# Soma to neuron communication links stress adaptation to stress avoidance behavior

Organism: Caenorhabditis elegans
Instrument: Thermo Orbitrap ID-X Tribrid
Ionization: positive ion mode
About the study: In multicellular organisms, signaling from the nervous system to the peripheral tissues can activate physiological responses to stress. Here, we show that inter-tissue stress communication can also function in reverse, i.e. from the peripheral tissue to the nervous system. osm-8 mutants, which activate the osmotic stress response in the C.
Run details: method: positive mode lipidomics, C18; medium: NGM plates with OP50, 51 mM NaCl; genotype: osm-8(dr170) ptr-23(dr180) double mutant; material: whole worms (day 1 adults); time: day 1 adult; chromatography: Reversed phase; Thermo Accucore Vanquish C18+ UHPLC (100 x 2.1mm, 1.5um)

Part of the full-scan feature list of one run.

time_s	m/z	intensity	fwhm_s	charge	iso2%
658	641.3027	1.7e5	8	-	-
658	346.1860	1.4e5	23	-	-
658	269.1386	1.4e5	87	-	-
659	751.6194	1.1e6	8	1	14
659	631.4966	4.8e5	8	1	-
659	673.5429	4.3e5	8	1	-
659	644.4921	2.5e5	9	1	-
659	376.3133	2.1e5	8	-	-
659	687.5593	1.5e5	8	1	-
661	756.5538	7.9e5	9	1	-
661	808.5456	2.5e5	11	1	-
662	820.6252	5.9e5	9	-	-
662	825.5748	3.9e5	9	2	-
662	718.5375	3.2e5	14	1	-
664	820.5333	7.6e5	11	1	-
664	907.6895	2.4e5	11	1	-
664	937.6981	1.7e5	12	1	-
664	1241.3637	1.6e5	8	2	-
664	820.5044	1.4e5	11	-	-
665	832.0763	4.9e5	8	-	-
665	921.7039	2.2e5	8	1	-
665	858.5383	1.5e5	11	1	-
667	512.4156	1.5e5	73	-	-
668	616.4934	1.4e5	6	-	-
670	664.4915	5.1e5	9	1	-
670	434.2384	1.8e5	96	-	-
672	796.5457	1.8e5	11	-	-
673	854.6377	1.4e6	9	1	18
673	793.5720	2.6e5	11	-	-
673	837.6194	1.7e5	8	1	-
675	780.5512	1.2e6	9	1	-
675	816.6224	1.1e6	9	1	13
675	744.5541	2.6e5	11	-	-
675	748.5277	2.5e5	9	1	-
675	758.6144	1.8e5	11	-	-
675	797.5391	1.4e5	9	-	-
676	819.5878	3.4e5	8	-	-
676	1486.0842	3.1e5	9	1	42
676	774.5036	2.2e5	11	-	-
676	742.5361	1.7e5	9	1	-
678	717.5907	1.2e6	9	1	17
678	1478.1149	2.1e5	8	1	-
678	1448.0690	1.9e5	9	1	-
678	1480.0376	1.4e5	6	1	-
679	778.5381	7.2e5	17	1	-
679	1498.0839	1.8e5	9	-	-
679	1442.0227	1.5e5	8	1	-
681	784.5478	9.8e5	12	1	-
681	1474.0844	8.2e5	20	1	43
681	784.5368	7.7e5	12	1	-
681	784.5229	3.3e5	14	1	-
681	784.6595	2.5e5	8	-	-
681	822.5409	2.5e5	12	1	-
681	784.4957	2.3e5	6	-	-
681	885.7061	1.5e5	12	1	-
682	785.6261	4.1e5	11	-	-
682	901.6997	1.4e5	14	1	-
684	1492.1315	7.3e5	9	1	32
684	680.5245	6.6e5	15	1	14
684	784.6231	5.2e5	15	1	-
684	795.5747	4.9e5	11	2	-
684	871.6895	2.7e5	12	1	-
684	776.5684	2.5e5	8	2	-
684	1168.3552	1.9e5	8	2	-
684	784.5099	1.7e5	11	1	-
684	1436.0689	1.7e5	14	1	37
685	768.5513	1.3e6	11	1	-
685	746.5348	1.7e5	11	-	-
687	804.6223	7.3e5	14	1	14
687	794.5697	3.8e5	9	-	-
687	749.6155	1.4e5	9	-	-
688	712.4879	1.7e5	6	-	-
690	844.5822	1.8e5	21	1	-
691	1448.0696	2.3e5	6	1	-
691	792.5526	1.8e5	12	-	-
691	793.5552	1.6e5	8	-	-
693	862.5557	1.6e5	11	1	-
693	758.4844	1.4e5	9	-	-
694	1486.0845	5.4e5	9	1	39
694	759.5271	3.7e5	9	1	-
694	845.6740	2.5e5	11	1	-
694	781.0523	1.9e5	8	-	-
696	758.6052	4.0e5	12	1	-
696	770.0607	3.1e5	9	-	-
696	758.6401	1.9e5	8	-	-
696	1148.3411	1.8e5	6	2	-
696	796.5268	1.7e5	11	1	-
697	1498.0844	2.6e5	8	1	-
700	751.6194	8.8e5	8	1	-
700	350.2173	3.2e5	11	-	-
700	448.2905	2.7e5	11	-	-
700	432.2955	2.0e5	14	-	-
700	434.2747	1.8e5	23	-	-
700	358.2225	1.8e5	29	-	-
700	462.3061	1.6e5	23	-	-
700	778.5726	1.5e5	8	-	-
700	750.5434	1.5e5	9	-	-
702	436.3421	5.2e5	12	1	-
702	744.5543	3.3e5	11	1	-
702	334.2224	2.9e5	23	-	-
702	413.2661	2.5e5	11	1	-
702	408.2592	2.5e5	21	1	-
702	392.2644	2.4e5	11	-	-
702	352.2330	2.1e5	11	-	-
702	348.2381	2.0e5	12	-	-
702	432.2592	2.0e5	26	-	-
702	464.2853	2.0e5	14	-	-
702	788.5201	2.0e5	6	1	-
702	374.2537	1.9e5	24	-	-
702	418.2799	1.7e5	15	-	-
702	478.3011	1.5e5	15	-	-
703	690.5068	7.3e5	9	1	11
703	720.5540	6.2e5	9	1	-
703	644.6189	4.2e5	8	-	-
703	621.5428	2.6e5	8	-	-
703	628.5511	1.8e5	8	-	-
703	604.4936	1.6e5	9	1	-
705	469.4978	1.6e6	9	1	-
705	818.5666	1.2e6	8	1	-
705	616.5875	9.1e5	8	1	-
705	433.4767	8.6e5	9	1	-
705	854.6377	8.0e5	8	1	12
705	599.5609	6.6e5	8	1	11
705	671.5934	4.9e5	6	1	-
705	547.3993	4.2e5	8	1	-
705	451.4872	1.8e5	8	-	-
707	658.5981	1.4e6	9	1	11
707	770.5691	1.0e6	9	1	-
707	635.5218	4.8e5	9	1	-
707	892.6531	2.1e5	8	1	-
707	856.5818	2.0e5	12	-	-
707	1409.1182	1.8e5	6	-	-
707	796.5357	1.6e5	8	-	-
707	796.5455	1.4e5	6	-	-
708	630.5667	1.2e6	11	1	11
708	1366.1459	8.9e5	8	1	37
708	656.5820	5.1e5	6	1	-
708	732.5544	4.2e5	11	1	-
708	441.4665	3.8e5	8	1	-
708	700.6451	2.9e5	9	1	-
708	1388.1274	2.8e5	8	1	44
708	405.4453	1.6e5	9	-	-
710	1499.1744	5.0e5	12	-	-
710	813.6730	3.1e5	14	-	-
710	854.7331	2.2e5	11	1	-
710	1421.1165	1.4e5	6	1	-
711	764.6039	5.9e5	8	2	-
711	791.5684	2.3e5	11	1	-
711	1140.9061	1.9e5	8	2	-
713	753.6580	9.7e5	11	1	-
713	830.5670	5.8e5	12	1	-
713	866.6377	4.3e5	14	1	-
713	751.6011	4.0e5	9	-	-
713	840.7179	3.1e5	12	1	19
713	870.7288	2.0e5	11	-	-
713	753.5293	1.5e5	9	-	-
714	680.5246	1.0e6	9	1	11
716	1469.1287	2.5e5	9	1	33
716	819.5871	2.1e5	8	-	-
717	630.5093	2.5e5	11	1	-
717	843.6407	2.0e5	9	-	-
719	728.5225	1.4e6	8	1	11
719	582.4727	3.1e5	8	1	-
719	807.5883	2.0e5	11	-	-
719	738.5046	1.9e5	8	1	-
719	522.4880	1.4e5	6	1	-
720	810.6522	3.2e5	15	-	-
722	678.5067	1.5e6	9	1	5
722	1488.1003	3.9e5	9	1	45
723	1458.0540	2.0e5	9	1	51
723	779.6273	1.6e5	11	-	-
725	880.6533	1.1e6	11	1	14
725	844.5820	1.0e6	12	1	14
725	1484.0691	4.4e5	8	1	49
726	764.5199	4.0e5	11	1	-
726	1446.0525	1.8e5	9	1	-
728	1476.1004	2.5e5	9	1	-
729	756.5508	3.9e5	11	1	-
729	780.5897	3.6e5	9	1	-
729	766.5383	3.5e5	9	1	-
729	792.6222	2.5e5	9	1	-
729	524.5037	2.0e5	9	-	-
731	731.6061	2.4e5	9	1	-
731	567.9107	1.5e5	9	2	-
732	404.2643	3.3e5	14	-	-
732	413.2662	2.7e5	14	1	-
732	360.2381	2.5e5	15	-	-
732	818.5676	2.1e5	9	1	-
732	290.1962	1.8e5	17	-	-
732	782.5690	1.7e5	9	-	-
732	478.3890	1.5e5	14	-	-
732	1134.8139	1.4e5	8	1	-
734	436.3421	7.3e5	12	1	-
734	346.2224	4.6e5	15	-	-
734	364.2331	4.5e5	14	-	-
734	390.2487	3.7e5	15	1	-
734	408.2592	3.3e5	12	1	-
734	350.2174	3.2e5	14	-	-
734	448.2905	3.1e5	12	1	-
734	334.2224	3.0e5	18	-	-
734	332.2068	2.7e5	18	-	-
734	392.2644	2.6e5	14	-	-
734	348.2381	2.6e5	12	-	-
734	464.2854	2.3e5	14	-	-
734	352.2330	2.3e5	12	-	-
734	434.2748	2.1e5	14	-	-
734	462.3061	2.0e5	11	-	-
734	596.5402	2.0e5	6	-	-
734	432.2956	1.9e5	24	-	-
734	300.1806	1.7e5	18	-	-
734	378.2486	1.5e5	15	-	-
734	422.2748	1.4e5	12	-	-
734	406.2798	1.4e5	17	-	-
735	768.5514	7.5e5	9	1	-
735	466.4618	2.9e5	8	-	-
737	754.5381	1.3e6	8	1	-
737	804.6227	4.9e5	8	1	-
737	738.5041	2.2e5	9	1	-
737	1492.1280	1.4e5	9	-	-
738	834.6008	8.3e5	9	1	-
738	770.5692	1.9e5	17	-	-
740	1488.0997	1.4e6	8	1	46
740	1476.1002	2.8e5	11	1	48
740	772.4985	2.0e5	9	-	-
740	876.5698	1.9e5	17	-	-
740	785.0806	1.5e5	12	-	-
741	772.5476	1.3e6	12	1	-
741	772.5386	1.2e6	12	1	-
741	773.5413	6.4e5	12	-	-
741	772.6442	4.3e5	14	1	-
741	859.6889	3.3e5	15	1	22
741	772.5111	2.7e5	12	-	-
741	889.7001	1.8e5	18	1	-
743	783.5760	7.2e5	11	2	-
743	773.6250	5.8e5	9	-	-
743	1169.3648	4.4e5	9	2	-
743	873.7062	2.7e5	12	1	20
743	801.0454	1.6e5	6	2	-
743	792.0593	1.5e5	9	-	-
744	810.5429	2.5e5	20	1	36
744	405.4454	1.5e5	8	-	-
744	772.6710	1.4e5	15	2	-
746	483.4772	1.3e6	8	1	7
746	658.5987	4.6e5	8	1	-
746	668.6180	2.9e5	12	1	-
746	795.0669	2.1e5	14	-	-
746	613.5399	2.0e5	6	-	-
746	656.5827	1.6e5	8	1	-
746	465.4664	1.4e5	6	-	-
748	635.5221	2.5e5	8	1	-
748	678.5074	2.0e5	9	-	-
749	736.5281	8.4e5	9	1	-
749	786.6435	2.0e5	9	1	-
749	894.6678	1.8e5	8	1	-
751	656.5251	1.3e6	14	1	11
751	396.4199	2.4e5	8	-	-
751	776.5186	1.6e5	8	-	-
752	811.6038	1.4e6	15	-	-
752	792.5536	6.9e5	9	1	-
752	682.5402	1.8e5	9	1	-
752	806.5692	1.6e5	14	1	-
754	785.5881	1.4e6	11	1	-
754	842.6376	1.6e5	9	-	-
755	1000.5637	2.0e5	14	1	47
757	806.6057	1.3e6	9	1	15
757	788.5198	6.7e5	11	1	14
757	711.5665	5.9e5	9	1	-
757	1028.5950	1.7e5	12	1	40
757	1041.5906	1.4e5	12	1	-
758	759.6346	3.7e5	9	1	-
758	731.6062	3.1e5	9	1	-
758	497.5294	2.4e5	9	-	-
758	288.1806	2.0e5	47	-	-
758	781.6161	1.9e5	8	1	-
758	804.6921	1.5e5	8	-	-
760	618.5094	6.1e5	9	1	-
760	461.5082	1.4e5	8	-	-
763	880.6536	1.3e6	9	1	18
766	704.5226	1.5e6	11	1	-
766	448.2906	3.7e5	34	-	-
766	790.5358	2.4e5	9	1	-
767	780.5536	1.3e6	11	1	22
767	763.6324	2.5e5	11	1	-
770	833.6039	3.7e5	9	1	21
770	374.2538	2.2e5	38	1	-
770	816.6222	2.0e5	9	1	-
770	418.2800	1.9e5	37	-	-
770	848.6159	1.7e5	12	1	-
770	724.5275	1.6e5	8	1	-
770	807.5878	1.5e5	11	-	-
770	506.3324	1.4e5	35	-	-
772	832.5827	3.3e5	11	1	-
772	334.2225	3.3e5	37	-	-
772	344.2069	2.0e5	37	-	-
772	868.6536	2.0e5	9	1	-
772	404.2280	1.7e5	43	-	-
772	494.2961	1.4e5	38	-	-
773	752.5202	4.3e5	12	1	-
773	1460.0694	2.7e5	6	1	47
775	692.5226	1.5e6	11	1	12
775	646.5983	6.7e5	8	1	-
775	497.5294	5.8e5	9	1	-
775	651.5536	4.9e5	8	1	-
775	770.6054	2.7e5	11	1	-
775	674.6297	2.7e5	9	1	-
775	461.5082	2.5e5	9	-	-
775	462.2698	1.8e5	40	-	-
775	388.2332	1.8e5	40	-	-
775	330.2276	1.7e5	38	-	-
775	450.3062	1.6e5	34	-	-
775	466.3010	1.5e5	27	-	-
775	480.2804	1.4e5	30	-	-
777	436.3422	9.0e5	29	1	-
777	346.2225	4.8e5	37	-	-
777	364.2331	4.3e5	35	-	-
777	390.2487	4.2e5	37	-	-
777	350.2174	4.1e5	37	-	-
777	420.2593	4.1e5	41	1	-
777	404.2643	4.0e5	37	-	-
777	408.2593	3.8e5	30	1	-
777	1034.7978	3.7e5	9	1	24
777	413.2662	3.3e5	34	1	-
777	629.5716	2.9e5	8	1	-
777	352.2331	2.8e5	29	-	-
777	306.1912	2.8e5	35	-	-
777	464.2854	2.7e5	30	-	-
777	434.2749	2.6e5	30	-	-
777	320.2068	2.5e5	38	-	-
777	402.2487	2.4e5	37	-	-
777	388.2695	2.4e5	37	1	-
777	462.3062	2.1e5	34	-	-
777	478.3011	2.1e5	34	-	-
777	446.2749	2.1e5	35	-	-
777	478.3891	2.0e5	27	1	-
777	290.1963	2.0e5	41	-	-
777	422.2749	1.8e5	30	-	-
777	378.2486	1.8e5	34	-	-
777	406.2799	1.7e5	37	-	-
777	330.1912	1.7e5	46	-	-
777	460.2905	1.7e5	38	-	-
777	386.2539	1.6e5	38	-	-
777	438.2698	1.6e5	29	-	-
777	294.1912	1.5e5	32	-	-
777	750.5434	1.4e5	8	1	-
778	406.2436	4.7e5	37	-	-
778	738.5432	3.7e5	9	1	-
778	392.2644	3.3e5	32	-	-
778	432.2956	2.5e5	35	-	-
778	348.2381	2.4e5	37	-	-
778	774.6819	2.3e5	8	1	-
778	476.2854	1.9e5	43	-	-
778	446.3113	1.9e5	29	-	-
780	803.5917	2.6e5	12	1	-
780	762.5447	2.1e5	8	1	-
781	761.6162	1.5e6	8	1	-
781	726.5051	2.4e5	9	1	-
783	798.6389	3.3e5	11	-	-
783	798.6490	2.8e5	11	-	-
783	1408.0379	1.4e5	6	-	-
784	1464.0995	3.1e5	8	1	43
784	538.5197	1.6e5	6	-	-
786	782.5666	1.1e6	17	1	-
786	818.6378	8.0e5	11	1	14
786	682.5405	6.4e5	18	1	10
786	760.5393	2.1e5	14	-	-
786	1434.0537	2.0e5	8	1	-
786	798.5378	1.7e5	11	-	-
787	1490.1158	9.1e5	9	1	45
787	1460.0681	3.8e5	8	1	32
789	822.6009	1.2e6	11	1	-
789	786.6385	7.0e5	11	1	-
790	605.5500	2.2e5	12	1	-
792	794.5900	1.5e6	11	1	13
792	786.5523	8.1e5	12	1	-
792	786.6614	3.8e5	12	1	-
792	797.5909	3.6e5	12	2	-
792	786.6747	2.0e5	9	1	-
792	777.5649	2.0e5	11	1	-
793	873.7059	3.1e5	15	1	19
793	903.7147	2.4e5	15	1	-
793	785.0851	1.9e5	11	-	-
793	887.7197	1.8e5	15	1	-
793	1190.3878	1.7e5	11	2	-
795	824.5586	1.9e5	18	1	-
796	768.5530	1.9e5	14	1	-
799	644.5247	1.8e5	12	1	-
801	692.5225	6.0e5	11	1	-
801	752.5200	3.0e5	12	-	-
802	726.5431	6.0e5	9	1	-
804	793.6427	1.2e6	11	1	14
804	388.2331	1.8e5	59	-	-
805	302.1962	3.4e5	56	-	-
805	332.2068	3.0e5	56	-	-
805	360.2382	2.8e5	55	-	-
805	344.2068	2.2e5	56	-	-
805	506.3324	1.7e5	37	-	-
807	334.2225	3.8e5	35	-	-
807	464.2854	3.0e5	44	1	-
807	348.2381	2.5e5	46	-	-
807	316.2119	2.5e5	56	-	-
